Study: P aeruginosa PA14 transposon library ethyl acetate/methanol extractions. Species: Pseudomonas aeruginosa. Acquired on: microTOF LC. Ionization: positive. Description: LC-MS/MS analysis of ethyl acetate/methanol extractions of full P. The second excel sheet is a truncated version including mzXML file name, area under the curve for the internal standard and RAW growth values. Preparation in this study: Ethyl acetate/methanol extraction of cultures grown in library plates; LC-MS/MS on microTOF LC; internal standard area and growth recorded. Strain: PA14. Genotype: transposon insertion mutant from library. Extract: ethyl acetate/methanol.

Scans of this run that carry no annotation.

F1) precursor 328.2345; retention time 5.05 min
Vs, > 50 %: m/z 326.2479
S, 15–50 %: m/z 172.0751
M, 4–15 %: m/z 159.0668 161.0752 173.0788 175.0626 198.1019 200.1046 212.1098 325.2372
W, ≤ 4 %: m/z 162.0582 170.0638 171.0794 177.0459 184.0734 225.1337 257.0352 273.8364

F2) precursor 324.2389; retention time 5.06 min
Vs, > 50 %: m/z 198.0903
S, 15–50 %: m/z 145.0559 159.0722 160.0755 172.0779 173.0811 184.0784 185.0835 212.1069
M, 4–15 %: m/z 79.0548 146.0217 158.0558 168.0829 199.0870 225.1146 238.1323 244.0609 281.0775

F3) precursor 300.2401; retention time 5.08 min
Vs, > 50 %: m/z 159.0704 172.0773 298.2181
S, 15–50 %: m/z 173.0820 184.0770 185.0836 186.0917
M, 4–15 %: m/z 158.0616 160.0729 168.0813 198.0925
W, ≤ 4 %: m/z 187.0950 242.1533

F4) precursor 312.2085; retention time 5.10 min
Vs, > 50 %: m/z 175.0654 188.0687
S, 15–50 %: m/z 120.0447 133.0551 146.0557 147.0670 159.0652 161.0109 173.0832 187.0871 197.0843 218.1123 228.0994 245.1088 263.1112 296.2061 297.3309 312.2048

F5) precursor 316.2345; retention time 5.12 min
Vs, > 50 %: m/z 159.0677
S, 15–50 %: m/z 162.0563 172.0761 175.0645 186.0899 314.2142
M, 4–15 %: m/z 146.0596 158.0602 160.0703 173.0809 176.0683 188.0700 214.1258 298.2162
W, ≤ 4 %: m/z 163.0553 174.0625 184.0772 200.1031

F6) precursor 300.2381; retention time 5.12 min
Vs, > 50 %: m/z 298.2152
S, 15–50 %: m/z 159.0688 172.0786 184.0770 185.0819
M, 4–15 %: m/z 160.0783 173.0770 186.0879
W, ≤ 4 %: m/z 120.0444 141.9862 150.0578 154.0645 168.0779 174.0564 183.0717 188.1694 198.0957 256.1776

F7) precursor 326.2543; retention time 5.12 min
Vs, > 50 %: m/z 159.0669 172.0758 324.2330
S, 15–50 %: m/z 160.0774 173.0837 184.0763 198.0929
M, 4–15 %: m/z 130.0646 170.0948 180.0741 183.0712 185.0836 186.0891 199.0955 200.1027 213.1323 226.1392 238.1128

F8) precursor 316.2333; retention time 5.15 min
Vs, > 50 %: m/z 314.2101
S, 15–50 %: m/z 159.0673 175.0625 188.0673
M, 4–15 %: m/z 130.0644 147.0664 162.0563 172.0769 174.0518 176.0657 184.0789 185.0518 186.0849 189.0171 189.0777 214.1235 215.1188 272.1931

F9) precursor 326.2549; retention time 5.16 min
Vs, > 50 %: m/z 172.0777 324.2328
S, 15–50 %: m/z 159.0686 173.0828 184.0763 198.0924 199.0960
M, 4–15 %: m/z 160.0779 183.0696 185.0817 186.0916 190.0377 196.0790 200.1095 210.0924 211.0944 212.1057 225.1117

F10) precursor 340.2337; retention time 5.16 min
Vs, > 50 %: m/z 340.2286
S, 15–50 %: m/z 158.0604 159.0671 172.0760 175.0643 184.0850 186.0880 196.0760 224.1017 238.1242 252.1348 324.2293
M, 4–15 %: m/z 160.0735 162.0570 188.0730 198.0938 200.1079 286.9318

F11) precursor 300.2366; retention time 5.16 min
Vs, > 50 %: m/z 298.2143 300.2333
S, 15–50 %: m/z 159.0715 172.0756
M, 4–15 %: m/z 120.0513 132.0785 168.0804 173.0828 174.0687 175.0695 184.0769 185.0784 186.0704 187.0516 189.0796 200.1028 228.1371 245.1174

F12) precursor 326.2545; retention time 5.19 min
Vs, > 50 %: m/z 324.2322 326.2502
S, 15–50 %: m/z 159.0679 172.0761 184.0757 198.0901
M, 4–15 %: m/z 173.0828 183.0646 185.0834 186.0920 199.0963 210.0911 226.1139
W, ≤ 4 %: m/z 160.0701 174.0943 200.0959 214.1321 291.9425

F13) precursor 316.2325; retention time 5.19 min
Vs, > 50 %: m/z 314.2098
S, 15–50 %: m/z 174.0606 175.0605 188.0714
M, 4–15 %: m/z 92.0574 95.0536 145.0484 146.0558 147.0667 159.0718 161.0469 162.0520 172.0762 176.0695 189.0011 189.0712 200.0648 245.1111

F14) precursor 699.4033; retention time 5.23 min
Vs, > 50 %: m/z 315.1034 409.2917
S, 15–50 %: m/z 211.1187 333.1147 407.2793 503.2527 555.3569
M, 4–15 %: m/z 154.0751 171.0636 239.1773 309.1704 376.2586 379.1654 385.2263 412.0511 553.3255 573.1423 599.9874

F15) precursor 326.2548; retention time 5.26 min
Vs, > 50 %: m/z 326.2504
S, 15–50 %: m/z 159.0692 172.0768 324.2356
M, 4–15 %: m/z 160.0774 173.0839 184.0788 185.0835 186.0943 198.0944
W, ≤ 4 %: m/z 174.0848 183.0645 197.0875 199.0987 210.0881 211.0987 214.1170 225.1150

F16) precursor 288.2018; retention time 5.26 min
Vs, > 50 %: m/z 175.0638 186.0554 286.1824
S, 15–50 %: m/z 146.0635 147.0700 188.0684
M, 4–15 %: m/z 159.0723 174.0558 176.0659 182.2026 184.0764 185.0964 187.0652 198.0910 200.0643 202.0944 203.0925 215.0828

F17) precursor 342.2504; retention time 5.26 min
Vs, > 50 %: m/z 159.0696
S, 15–50 %: m/z 172.0804 186.0950 198.0898 200.1058 244.1366 325.2335
M, 4–15 %: m/z 146.0180 160.0724 162.0529 173.0837 175.0609 188.0732 189.0633 228.1482 245.0691 245.1389 324.2325

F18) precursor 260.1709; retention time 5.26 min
Vs, > 50 %: m/z 175.0620 260.1674
S, 15–50 %: m/z 188.0703
M, 4–15 %: m/z 95.0478 129.0567 147.0713 148.0740 159.0680 162.0565 174.0698 176.0713 186.0603 190.0814 192.1522 201.0808 202.0854

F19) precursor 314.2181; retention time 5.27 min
Vs, > 50 %: m/z 314.2148
S, 15–50 %: m/z 175.0654 189.0773 245.1112
M, 4–15 %: m/z 134.0573 148.0740 156.0755 159.0701 160.0826 185.0183 188.0937 202.0866 207.0999 212.0739 249.1372 296.3386 298.2290 312.2088

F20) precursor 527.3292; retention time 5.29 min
Vs, > 50 %: m/z 381.2645 527.3228
S, 15–50 %: m/z 211.1326 357.1897
M, 4–15 %: m/z 169.0471 187.0574 212.1388 358.1961 382.2667
W, ≤ 4 %: m/z 159.0040 229.1428 257.0064 263.1157 359.2113 383.2755

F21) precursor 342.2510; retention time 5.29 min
Vs, > 50 %: m/z 342.2467
S, 15–50 %: m/z 159.0700
M, 4–15 %: m/z 131.0706 158.0580 172.0786 173.0815 175.0613 186.0940 188.0745 200.1101 212.1113 216.1096 324.2354
W, ≤ 4 %: m/z 146.0644 162.0498 198.0914 202.0879 244.1502

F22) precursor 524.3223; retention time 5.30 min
Vs, > 50 %: m/z 211.1318 357.1913 381.2637
M, 4–15 %: m/z 135.1166 153.1262 169.0471 187.0556 287.1216 382.2696
W, ≤ 4 %: m/z 98.9779 209.0828 219.0180 245.1045 263.0519 305.1220 363.2940 375.2339 391.1550

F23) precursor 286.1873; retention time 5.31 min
Vs, > 50 %: m/z 175.0653 186.0577 286.1862
S, 15–50 %: m/z 147.0692 176.0813 187.0618 188.0767
M, 4–15 %: m/z 146.0596 159.0744 160.0345 174.0570 183.0729 185.0917 189.1131 202.1093 214.1138 215.0831 244.1821

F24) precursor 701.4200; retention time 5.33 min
Vs, > 50 %: m/z 315.1080 409.2969 701.4113
S, 15–50 %: m/z 211.1361 503.2411
M, 4–15 %: m/z 84.0802 129.0640 172.1493 219.0177 245.9681 316.1088 333.1764 385.2267 407.2778 410.2908 531.2540 555.3592 556.3467

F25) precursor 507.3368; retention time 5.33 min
Vs, > 50 %: m/z 153.1278 171.1407 507.3304
S, 15–50 %: m/z 135.1177
M, 4–15 %: m/z 85.0415 95.0873 97.0656 98.0730 107.0831 111.0834 136.1169 154.1357 172.1453 172.9615 184.0918 234.1568 287.1497 449.2537

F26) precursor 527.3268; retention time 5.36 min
Vs, > 50 %: m/z 211.1301 381.2657
S, 15–50 %: m/z 357.1904
M, 4–15 %: m/z 153.1268 159.0676 162.0561 169.1180 211.0586 229.1530 242.1732 266.1391 305.6715 313.7370 322.1134 372.9268 382.2858 421.2361

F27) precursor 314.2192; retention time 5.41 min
Vs, > 50 %: m/z 175.0638 186.0532 188.0704 189.1419 296.3369
S, 15–50 %: m/z 147.0594 176.0684 202.0794 212.0828 215.1199 226.0921 227.0708 244.1316 272.2050 297.3376 312.1924
M, 4–15 %: m/z 146.0604

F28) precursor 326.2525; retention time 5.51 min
Vs, > 50 %: m/z 172.0731 184.0767 185.0868
S, 15–50 %: m/z 153.0239 157.0638 160.0737 170.0556 183.1494 189.0449 198.0901 203.1006 209.0943 211.0808 217.0682 226.1201 235.0832 253.1261

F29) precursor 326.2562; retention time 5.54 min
Vs, > 50 %: m/z 160.0739 184.0748
S, 15–50 %: m/z 85.0294 155.0573 159.0695 172.0802 185.0857 190.0279 191.0222 195.1408 198.0934 221.0971 254.1212
M, 4–15 %: m/z 193.0361

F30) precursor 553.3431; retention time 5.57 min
Vs, > 50 %: m/z 211.1319 357.1862 407.2774
S, 15–50 %: m/z 169.0497 270.1977 408.2787 409.3043
M, 4–15 %: m/z 90.9784 187.0526 239.1611 244.1317 281.1215 306.6981 313.1055 358.2167 385.2018 518.8528 551.3027

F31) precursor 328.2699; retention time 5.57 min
Vs, > 50 %: m/z 326.2487
S, 15–50 %: m/z 159.0727 172.0765 184.0723 185.0871
M, 4–15 %: m/z 174.0948 186.0920 198.0998 199.0609 215.0545 221.1211 226.1350 227.0997 230.0583 245.0887 249.0564 249.1369 272.1209

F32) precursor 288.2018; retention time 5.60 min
Vs, > 50 %: m/z 175.0663 186.0578 286.1806
M, 4–15 %: m/z 142.0553 144.0528 147.0710 162.0565 168.0838 174.0565 176.0687 184.0786 187.0660 188.0846 198.0911 200.0671 230.1746 236.1018 270.1689

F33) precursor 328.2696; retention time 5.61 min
Vs, > 50 %: m/z 159.0663 172.0745 326.2510
S, 15–50 %: m/z 173.0789 184.0791 185.0848 186.2255 200.1148 202.0854 245.1090 271.1127 273.1422
M, 4–15 %: m/z 175.0606 186.0864 209.0861 222.1133 225.1158 235.1038

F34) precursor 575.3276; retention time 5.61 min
Vs, > 50 %: m/z 379.1706
S, 15–50 %: m/z 149.0141 233.1166 380.1759
M, 4–15 %: m/z 175.0552 210.0551 220.9368 228.1578 255.0884 261.1407 270.1899 287.1821 298.1850 405.1772 407.2103

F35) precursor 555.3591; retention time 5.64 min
Vs, > 50 %: m/z 211.1332 357.1858 409.2881 553.3331 555.3514
S, 15–50 %: m/z 212.1378 239.1643 240.1635 358.1948 385.2319 386.2183 407.2778 410.2995
M, 4–15 %: m/z 237.1464 289.1938 383.2070 408.2858 445.9883

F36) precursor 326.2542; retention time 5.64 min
Vs, > 50 %: m/z 159.0693 184.0765 185.0853
S, 15–50 %: m/z 168.0806 172.0733 173.0866 186.0920 198.0904 216.1022 217.1530
M, 4–15 %: m/z 187.0957 188.0735 199.0874 212.1103 214.1246 237.1109 256.1431 263.1213

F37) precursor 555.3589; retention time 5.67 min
Vs, > 50 %: m/z 211.1314 357.1882 409.2899
S, 15–50 %: m/z 187.0582 237.1396 239.1618 358.1973 385.2231 386.2214 410.2848 411.2020
M, 4–15 %: m/z 198.0898 229.1298 244.1303 289.1970 407.2740 411.2984 494.8571

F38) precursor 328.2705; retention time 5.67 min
Vs, > 50 %: m/z 159.0680 326.2489
S, 15–50 %: m/z 168.0793 172.0778 173.0804 184.0710 326.3806
M, 4–15 %: m/z 162.1285 185.1039 186.1025 188.0730 198.0808 200.1135 203.0639 237.1200 242.1524 245.1074

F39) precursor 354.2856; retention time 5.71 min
Vs, > 50 %: m/z 354.2813
S, 15–50 %: m/z 352.2695
M, 4–15 %: m/z 159.0754 172.0718 173.0953 198.0924 243.0466

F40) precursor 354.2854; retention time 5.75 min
Vs, > 50 %: m/z 354.2831
S, 15–50 %: m/z 352.2699
M, 4–15 %: m/z 172.0741 174.0950 186.1037 198.0999 228.1323 245.0789 256.1686 283.1883 284.2082

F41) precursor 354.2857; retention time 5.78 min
Vs, > 50 %: m/z 354.2808
S, 15–50 %: m/z 172.0774
M, 4–15 %: m/z 74.0917 160.0743 173.0829 174.0527 175.0633 184.0712 186.0845 210.1009 313.2182 345.1877 352.2646
W, ≤ 4 %: m/z 145.0488 159.0932 187.0874 228.1432

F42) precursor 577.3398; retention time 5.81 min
Vs, > 50 %: m/z 379.1731 407.2021
S, 15–50 %: m/z 104.9936 233.1105
M, 4–15 %: m/z 149.0291 243.1361 261.1501 263.1730 275.1253 371.1682 380.1701 381.6677 400.9460

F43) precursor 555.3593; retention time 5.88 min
Vs, > 50 %: m/z 555.3517
S, 15–50 %: m/z 159.0673 211.1258 357.1939 409.2881
M, 4–15 %: m/z 161.1321 169.0431 213.1325 226.1202 239.1765 240.1633 258.1507 266.1595 358.1906 385.2251 407.2759 410.2965 535.3439

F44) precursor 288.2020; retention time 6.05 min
Vs, > 50 %: m/z 175.0626 186.0561 286.1889
S, 15–50 %: m/z 116.0488 146.0559 163.0555 187.0573 188.0822 189.0801 190.0807 200.0705 213.0938
M, 4–15 %: m/z 196.0858 198.0946

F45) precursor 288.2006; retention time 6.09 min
Vs, > 50 %: m/z 288.1976
S, 15–50 %: m/z 159.0691 175.0680 186.0573 286.1864
M, 4–15 %: m/z 133.0473 146.0526 158.0557 169.0925 174.0570 176.0689 185.0779 188.0685 198.0988 199.0959 202.0627 212.1190 216.1017

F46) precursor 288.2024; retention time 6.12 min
Vs, > 50 %: m/z 186.0565 189.0798 286.1782
S, 15–50 %: m/z 142.0469 160.0736 163.0633 175.0593 177.9249 184.0734 185.0890 187.0560 197.9554 200.0686 223.1106 270.1883
M, 4–15 %: m/z 168.0829 172.0848 188.0673

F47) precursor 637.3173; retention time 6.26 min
Vs, > 50 %: m/z 581.2391
S, 15–50 %: m/z 337.0205 393.0853 525.1841 582.2484
M, 4–15 %: m/z 83.0485 147.1158 161.1319 228.0508 257.0456 260.9953 285.0950 355.0262 469.1198 517.7334 526.1865 527.1799 583.2520

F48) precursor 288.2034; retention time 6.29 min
Vs, > 50 %: m/z 175.0609 186.0581 286.1855
S, 15–50 %: m/z 146.0558 147.0745 159.0673 162.0558 174.0438 198.0991 200.0662
M, 4–15 %: m/z 117.0603 130.0647 161.0511 176.0679 184.0737 188.0712 203.1097 217.0119

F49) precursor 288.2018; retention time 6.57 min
Vs, > 50 %: m/z 175.0650 288.1981
S, 15–50 %: m/z 286.1811
M, 4–15 %: m/z 101.9161 147.0714 158.0564 159.0731 176.0738 183.1241 185.0961 186.0624 187.0648 198.0955 200.0694 201.0805 202.0897 273.2892
W, ≤ 4 %: m/z 285.0498

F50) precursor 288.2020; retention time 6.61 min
Vs, > 50 %: m/z 175.0647 286.1799
S, 15–50 %: m/z 146.0654 160.0691 176.0681 186.0548 187.0522 188.0711 189.0802 198.0926 200.0725 202.0976
M, 4–15 %: m/z 137.1073 147.0746 148.0658 174.0524 212.1103 226.1109

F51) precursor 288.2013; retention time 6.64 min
Vs, > 50 %: m/z 175.0638 286.1793
S, 15–50 %: m/z 146.0602 186.0567 187.0574
M, 4–15 %: m/z 132.0424 147.0593 149.0837 159.0676 172.0819 173.0868 176.0758 185.0872 188.0672 189.0588 190.0721 261.2019 271.1855

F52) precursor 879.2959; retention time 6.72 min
Vs, > 50 %: m/z 471.1084 473.1011
S, 15–50 %: m/z 172.1180 472.1050
M, 4–15 %: m/z 116.0559 128.1619 129.1507 174.1116 286.0359 286.1845 474.0995 475.1059 713.6125
W, ≤ 4 %: m/z 173.1248 200.9449 210.0732 242.9279 268.0189

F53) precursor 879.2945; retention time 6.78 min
Vs, > 50 %: m/z 471.1062
S, 15–50 %: m/z 172.1165 472.1085 473.1027
M, 4–15 %: m/z 116.0552 286.0377 474.1067
W, ≤ 4 %: m/z 128.1471 173.1176 288.0338

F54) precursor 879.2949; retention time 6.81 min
Vs, > 50 %: m/z 471.1042
S, 15–50 %: m/z 172.1154 472.1053 473.1003
M, 4–15 %: m/z 116.0538 474.1046
W, ≤ 4 %: m/z 286.0368 288.0374 475.0968

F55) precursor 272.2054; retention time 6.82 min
Vs, > 50 %: m/z 270.1838 272.2025
S, 15–50 %: m/z 159.0711 175.0628 184.0784 185.0837
M, 4–15 %: m/z 147.0823 160.0692 168.0866 172.0685 186.0897 242.1432 270.3311

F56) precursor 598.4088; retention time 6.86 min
Vs, > 50 %: m/z 596.2944
M, 4–15 %: m/z 151.1454 158.9630 159.0756 239.2261 313.2741 330.2177 339.3112 465.3226 488.2872 497.2641
W, ≤ 4 %: m/z 311.2804 316.2371 344.1813 430.9198 442.2138 450.2931 498.2844

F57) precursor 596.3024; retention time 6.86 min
Vs, > 50 %: m/z 596.2945
M, 4–15 %: m/z 184.8878 195.8807 270.1891 272.2046 312.3271 313.2814 340.2898 343.8621 373.1606 389.9817 441.2041 497.2725 498.2901
W, ≤ 4 %: m/z 232.1316 248.1816 310.3027 311.1567

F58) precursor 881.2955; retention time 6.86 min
Vs, > 50 %: m/z 471.1063 473.1053
S, 15–50 %: m/z 172.1195 472.1086
M, 4–15 %: m/z 116.0540 173.1173 286.0310 288.0275 474.1072 475.1037 550.1948
W, ≤ 4 %: m/z 129.1505 171.0632 283.2412 294.9458 486.5422 610.0360 838.5227

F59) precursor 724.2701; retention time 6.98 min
Vs, > 50 %: m/z 683.2361
S, 15–50 %: m/z 667.2037 684.2386 685.2334 686.2320
M, 4–15 %: m/z 241.1923 333.0354 359.0474 415.1126 627.1690 668.2001 669.2012
W, ≤ 4 %: m/z 361.0371 399.0844 433.1115 449.1203 611.1408 687.2234

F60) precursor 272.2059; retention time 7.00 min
Vs, > 50 %: m/z 159.0694 272.2027
S, 15–50 %: m/z 184.0757 270.1889
M, 4–15 %: m/z 68.0060 144.0755 160.0742 172.0820 173.0869 183.1068 185.0874 186.0901 188.0738 198.0907 200.1144 234.7907

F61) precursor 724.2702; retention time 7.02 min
Vs, > 50 %: m/z 683.2319
S, 15–50 %: m/z 667.2020 684.2387 685.2355
M, 4–15 %: m/z 226.9554 241.1871 359.0493 381.0692 415.1078 417.1041 668.2049 669.2021 686.2363 687.2168 721.3433 722.3571
W, ≤ 4 %: m/z 670.2240 695.2059

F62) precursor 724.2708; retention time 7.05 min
Vs, > 50 %: m/z 683.2316
S, 15–50 %: m/z 667.2033 684.2342 685.2338
M, 4–15 %: m/z 241.2026 333.0322 359.0465 361.0361 367.0818 377.0547 399.0793 401.0825 415.1102 669.2028 686.2354 687.2127
W, ≤ 4 %: m/z 417.1101 670.1839

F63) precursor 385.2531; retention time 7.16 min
Vs, > 50 %: m/z 160.9977 273.1230
S, 15–50 %: m/z 274.1215 385.2486
M, 4–15 %: m/z 102.0155 102.9612 118.9707 162.9913 275.1203 310.3030
W, ≤ 4 %: m/z 147.1135 161.9994 231.0934 273.2185 286.1670 299.6943 343.1299 350.0842

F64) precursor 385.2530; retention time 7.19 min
Vs, > 50 %: m/z 273.1193
S, 15–50 %: m/z 102.0124 160.9958 274.1232
M, 4–15 %: m/z 118.9745 231.1028 275.1155
W, ≤ 4 %: m/z 161.9938 232.1117

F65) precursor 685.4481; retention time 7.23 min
Vs, > 50 %: m/z 90.9656 183.0625 312.1903 346.8572 496.2469 617.5566

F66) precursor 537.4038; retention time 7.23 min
Vs, > 50 %: m/z 535.3937
S, 15–50 %: m/z 116.0482 223.1345 257.1776 265.1609 265.9608 276.9350 294.1784 313.2706 321.1284 369.1978 374.2676 381.9150 414.6917 441.2870 492.3921 493.3968 533.8679

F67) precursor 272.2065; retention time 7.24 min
Vs, > 50 %: m/z 270.1891
S, 15–50 %: m/z 159.0683 172.0726 173.0808 175.0621 184.0749 185.0815 186.0577
M, 4–15 %: m/z 147.0662 160.0854 168.0824 171.2207 198.0867

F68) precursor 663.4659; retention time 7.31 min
Vs, > 50 %: m/z 439.2000 495.2635 551.3275
S, 15–50 %: m/z 383.1362 440.2125 496.2661 552.3264 607.3928 630.4334
M, 4–15 %: m/z 147.1150 307.1102 328.0891 470.8658 535.3878 550.3732 553.3167 554.3582 608.3995

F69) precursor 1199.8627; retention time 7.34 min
Vs, > 50 %: m/z 537.3942
S, 15–50 %: m/z 538.3970
M, 4–15 %: m/z 539.3931 685.4337 686.4384

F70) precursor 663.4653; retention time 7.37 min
Vs, > 50 %: m/z 439.1968 495.2575 551.3233
S, 15–50 %: m/z 383.1313 440.1992 496.2645 552.3204 607.3792
M, 4–15 %: m/z 327.0656 328.0842 363.1620 384.1487 537.3727 553.3179 608.3875 609.4323 622.5106
W, ≤ 4 %: m/z 270.1949

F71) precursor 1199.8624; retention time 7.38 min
Vs, > 50 %: m/z 537.3884
S, 15–50 %: m/z 538.3884
M, 4–15 %: m/z 539.3880 685.4266 686.4263

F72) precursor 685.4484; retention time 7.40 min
Vs, > 50 %: m/z 173.0762 270.9721 397.3501 553.3022 582.4649 638.6156 647.1005 652.2020 682.1899 683.7888

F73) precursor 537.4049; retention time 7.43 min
Vs, > 50 %: m/z 142.0544 258.1398 265.9612 282.2719 284.1742 331.1670 369.2197 467.2479 535.4016

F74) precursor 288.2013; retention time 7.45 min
Vs, > 50 %: m/z 288.1970
S, 15–50 %: m/z 175.0641 186.0581 286.1823
M, 4–15 %: m/z 132.0419 146.0600 147.0664 160.0735 162.0473 172.0645 174.0526 176.0740 184.0733 198.1126 201.1066 202.0875 235.1218 270.1985
